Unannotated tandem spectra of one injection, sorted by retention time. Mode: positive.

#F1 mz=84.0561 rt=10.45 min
56.0502 -> 54
57.0535 -> 100
67.0296 -> 6
67.0548 -> 6
84.0562 -> 73

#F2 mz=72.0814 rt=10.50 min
53.0393 -> 1
54.0345 -> 1
55.0185 -> 4
55.0549 -> 26
56.0501 -> 2
57.0580 -> 11
70.0657 -> 1
72.0813 -> 100

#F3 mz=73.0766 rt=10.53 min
56.0502 -> 60
58.0612 -> 2
73.0765 -> 100

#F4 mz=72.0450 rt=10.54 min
53.0392 -> 3
54.0345 -> 4
55.0185 -> 15
55.0549 -> 100
56.0501 -> 6
57.0580 -> 41
70.0656 -> 5
72.0449 -> 40

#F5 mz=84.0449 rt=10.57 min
56.0502 -> 62
57.0535 -> 100
67.0296 -> 4
67.0547 -> 5
84.0448 -> 82

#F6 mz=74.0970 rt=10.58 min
56.0502 -> 45
57.0341 -> 3
57.0705 -> 2
74.0969 -> 100

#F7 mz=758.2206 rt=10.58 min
73.0473 -> 49
91.0577 -> 86
114.0735 -> 34
149.0447 -> 29
167.0552 -> 44
225.0426 -> 30
239.0943 -> 20
266.9986 -> 15
283.0299 -> 18
299.0609 -> 100
344.9748 -> 21
359.0279 -> 22
415.0365 -> 14
429.0876 -> 20

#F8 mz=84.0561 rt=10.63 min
56.0502 -> 55
57.0535 -> 100
67.0296 -> 6
67.0548 -> 6
84.0562 -> 83

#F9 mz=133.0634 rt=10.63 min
65.0265 -> 14
87.1001 -> 5
92.0369 -> 6
92.0497 -> 5
93.0452 -> 5
105.0445 -> 6
106.0527 -> 7
106.0652 -> 4
133.0632 -> 100

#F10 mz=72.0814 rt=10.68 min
53.0393 -> 1
55.0185 -> 5
55.0549 -> 27
56.0502 -> 2
57.0580 -> 11
70.0657 -> 1
72.0813 -> 100

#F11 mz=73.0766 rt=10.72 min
56.0502 -> 70
58.0613 -> 2
73.0765 -> 100

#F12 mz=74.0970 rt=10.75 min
56.0502 -> 32
57.0341 -> 2
57.0706 -> 2
74.0969 -> 100

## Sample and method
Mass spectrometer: Q Exactive Plus
Preparation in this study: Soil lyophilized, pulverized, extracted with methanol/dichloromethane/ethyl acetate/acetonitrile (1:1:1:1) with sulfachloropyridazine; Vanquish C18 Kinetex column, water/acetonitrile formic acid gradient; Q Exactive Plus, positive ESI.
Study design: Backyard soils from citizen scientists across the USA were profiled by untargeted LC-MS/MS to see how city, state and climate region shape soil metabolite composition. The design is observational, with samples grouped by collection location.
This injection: material: backyard soil; method: C18 reverse phase, positive mode, Q Exactive Plus; extract: methanol/dichloromethane/ethyl acetate/acetonitrile 1:1:1:1; state: TN; setting: city: Oak Ridge
Data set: Universtiy of Oklahoma USA soils 2019
Repository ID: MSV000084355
